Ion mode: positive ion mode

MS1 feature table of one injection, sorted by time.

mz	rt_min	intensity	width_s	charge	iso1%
770.985	1.55	5.9e1	5	-	-
920.036	1.55	5.7e1	2	-	-
919.044	1.55	4.8e1	6	-	-
276.005	1.56	1.4e2	7	-	-
196.460	1.56	9.7e1	3	-	-
196.388	1.56	9.0e1	4	-	-
449.000	1.56	6.5e1	6	-	-
913.074	1.56	6.0e1	3	-	-
833.106	1.56	5.5e1	5	-	-
520.150	1.56	5.3e1	3	-	-
917.035	1.56	4.7e1	5	-	-
128.054	1.57	2.4e2	6	-	-
1368.096	1.57	1.5e2	5	1	56
768.980	1.57	9.9e1	6	-	-
924.043	1.57	9.3e1	4	-	-
923.036	1.57	8.3e1	6	-	-
101.044	1.57	7.6e1	7	-	-
1057.918	1.57	6.5e1	8	-	-
693.018	1.57	6.0e1	8	1	35
131.051	1.57	6.0e1	4	-	-
609.062	1.57	6.0e1	7	-	-
849.070	1.57	5.5e1	6	1	63
611.061	1.57	4.8e1	6	-	-
1429.996	1.57	4.6e1	4	-	-
476.015	1.57	2.0e2	10	-	-
1288.137	1.57	8.8e1	5	1	50
770.973	1.57	6.9e1	8	-	-
585.123	1.57	6.7e1	8	1	38
636.036	1.57	6.4e1	8	-	-
114.039	1.57	5.9e1	10	-	-
1367.073	1.57	5.5e1	4	-	-
117.039	1.57	4.7e1	7	-	-
1312.167	1.57	4.5e1	4	-	-
852.082	1.58	1.4e2	5	-	-
1426.014	1.58	1.3e2	8	1	52
380.084	1.58	9.0e1	8	-	-
584.131	1.58	8.1e1	4	-	-
636.027	1.58	6.8e1	7	-	-
478.009	1.58	6.2e1	6	-	-
1429.002	1.58	5.0e1	8	1	80
448.003	1.58	4.9e1	4	-	-
706.021	1.59	9.9e1	7	-	-
461.984	1.60	9.2e1	3	-	-
463.980	1.60	9.0e1	11	-	-
1054.929	1.60	6.5e1	4	1	95
960.015	1.60	5.1e1	6	-	-
1428.013	1.61	8.9e1	9	-	-
1058.918	1.61	8.7e1	10	-	-
656.034	1.61	8.3e1	7	-	-
1060.916	1.61	6.2e1	8	-	-
469.972	1.61	6.0e1	5	-	-
407.016	1.61	5.5e1	8	-	-
658.031	1.61	5.3e1	8	-	-
490.984	1.61	5.2e1	5	-	-
711.990	1.61	5.1e1	7	-	-
628.035	1.61	4.8e1	9	-	-
704.022	1.61	4.5e1	4	-	-
416.018	1.62	1.4e2	8	1	18
251.969	1.62	1.4e2	9	-	-
292.993	1.62	1.2e2	10	-	-
532.984	1.62	1.0e2	12	-	-
460.026	1.62	9.0e1	6	-	-
637.039	1.62	8.6e1	11	-	-
253.965	1.62	8.3e1	8	-	-
708.014	1.62	7.8e1	8	1	37
453.024	1.62	6.9e1	8	-	-
145.052	1.62	6.2e1	8	-	-
466.977	1.62	5.9e1	5	-	-
674.039	1.62	4.8e1	8	-	-
178.038	1.62	1.3e2	15	1	17
497.973	1.63	2.2e2	10	-	-
639.041	1.63	1.8e2	4	1	25
700.023	1.63	1.0e2	8	-	-
948.063	1.63	7.9e1	4	1	50
972.982	1.63	7.7e1	4	-	-
953.025	1.63	7.5e1	4	-	-
415.023	1.63	7.0e1	8	-	-
394.010	1.64	6.4e1	6	-	-
702.029	1.64	6.0e1	7	-	-
147.076	1.65	8.4e1	9	-	-
361.956	1.65	6.1e1	4	-	-
454.993	1.65	5.6e1	5	-	-
971.984	1.65	5.0e1	4	-	-
281.053	1.66	6.2e1	10	-	-
182.966	1.67	5.3e1	4	-	-
211.966	1.67	1.2e2	8	-	-
326.975	1.67	9.8e1	6	-	-
252.975	1.67	8.0e1	4	-	-
229.974	1.67	5.9e1	5	-	-
450.856	1.67	5.1e1	3	-	-
215.961	1.68	2.3e2	7	-	-
228.969	1.68	1.6e2	8	-	-
169.977	1.68	8.3e1	7	-	-
229.969	1.68	5.5e1	4	-	-
217.959	1.68	4.7e1	4	-	-
231.978	1.69	9.9e1	8	-	-
224.973	1.69	7.2e1	6	-	-
487.023	1.69	5.8e1	6	-	-
256.127	1.69	5.8e1	6	-	-
364.970	1.69	5.5e1	6	-	-
261.061	1.70	1.2e2	6	-	-
297.083	1.70	7.6e1	6	-	-
378.988	1.70	5.3e1	4	-	-
185.976	1.71	7.5e1	7	-	-
291.977	1.71	5.4e1	6	-	-
451.048	1.72	4.9e1	6	-	-
140.997	1.73	1.2e2	10	-	-
184.986	1.73	2.1e2	9	-	-
546.132	1.73	2.0e2	3	2	48
141.962	1.73	1.6e2	11	-	-
360.143	1.73	9.4e1	5	-	-
476.226	1.73	5.0e1	3	-	-
184.988	1.74	1.9e2	12	-	-
297.087	1.74	7.1e1	21	-	-
114.959	1.74	7.0e1	10	-	-
186.955	1.74	6.2e1	4	-	-
142.992	1.75	5.6e1	10	-	-
160.108	1.75	5.4e1	4	-	-
147.938	1.77	5.8e1	14	-	-
270.099	1.77	5.6e1	4	-	-
707.188	1.78	1.5e2	3	2	59
381.002	1.78	6.6e1	4	-	-
413.030	1.79	2.4e2	7	-	-
415.029	1.79	1.2e2	4	-	-
319.990	1.79	6.8e1	3	-	-
368.979	1.79	6.6e1	4	-	-
308.981	1.79	6.5e1	4	-	-
419.027	1.80	8.9e1	3	-	-
113.036	1.80	7.4e1	4	-	-
229.158	1.80	6.3e1	7	-	-
366.984	1.81	1.4e2	7	-	-
410.022	1.81	5.4e1	5	-	-
421.024	1.81	4.5e1	4	-	-
290.978	1.82	1.3e2	4	1	27
385.131	1.82	1.1e2	3	-	-
939.185	1.82	1.1e2	4	-	-
305.998	1.82	1.0e2	5	-	-
409.003	1.82	8.3e1	6	-	-
424.107	1.82	6.2e1	6	-	-
941.190	1.82	5.3e1	3	-	-
383.053	1.82	4.8e1	3	-	-
285.980	1.83	1.4e2	7	-	-
312.134	1.83	9.4e1	3	-	-
482.111	1.83	6.0e1	5	-	-
241.157	1.84	1.7e2	12	-	-
335.040	1.84	1.3e2	3	-	-
666.072	1.84	8.3e1	4	-	-
229.155	1.84	7.8e1	3	-	-
220.965	1.84	7.5e1	6	-	-
667.082	1.84	6.8e1	4	-	-
334.034	1.84	5.3e1	3	-	-
165.056	1.84	2.4e2	5	-	-
538.132	1.84	2.3e2	4	-	-
173.988	1.84	2.1e2	8	1	17
298.568	1.84	1.8e2	3	-	-
669.087	1.84	1.7e2	3	1	32
275.565	1.84	1.7e2	3	-	-
308.580	1.84	1.2e2	3	-	-
136.077	1.84	1.0e2	5	1	13
409.085	1.84	1.0e2	4	-	-
219.975	1.84	7.5e1	7	-	-
143.997	1.84	7.5e1	6	-	-
220.961	1.84	7.3e1	6	-	-
623.170	1.84	6.0e1	2	-	-
738.049	1.84	5.6e1	4	-	-
243.048	1.84	5.4e1	3	-	-
147.049	1.84	5.0e1	4	-	-
242.560	1.84	5.0e1	3	-	-
920.263	1.84	4.5e1	2	-	-
254.984	1.85	1.4e2	7	-	-
290.981	1.85	1.1e2	3	-	-
216.986	1.85	9.6e1	5	-	-
218.972	1.85	9.4e1	7	-	-
189.957	1.85	8.3e1	4	-	-
406.212	1.85	7.8e1	3	-	-
336.042	1.85	7.6e1	4	-	-
257.006	1.85	7.5e1	8	-	-
299.076	1.85	6.1e1	6	-	-
418.859	1.85	5.9e1	7	-	-
420.865	1.85	5.5e1	3	-	-
739.045	1.85	4.6e1	5	-	-
226.989	1.85	4.5e1	4	-	-
213.978	1.86	2.0e2	6	-	-
229.158	1.86	6.1e1	7	-	-
417.866	1.86	5.3e1	6	-	-
328.130	1.87	6.7e1	4	-	-
362.091	1.89	1.0e2	3	-	-
114.961	1.91	5.5e1	7	-	-
778.306	1.92	8.6e1	5	-	-
784.299	1.92	6.9e1	3	-	-
138.093	1.94	2.3e2	6	1	11
550.176	1.94	8.1e1	5	-	-
411.073	1.94	5.2e1	4	-	-
122.070	1.95	1.1e2	5	-	-
726.246	1.95	9.7e1	3	-	-
297.165	1.95	8.1e1	3	-	-
428.036	1.95	1.9e2	4	1	14
192.051	1.95	1.8e2	4	-	-
511.990	1.95	1.2e2	3	-	-
265.984	1.95	1.1e2	4	-	-
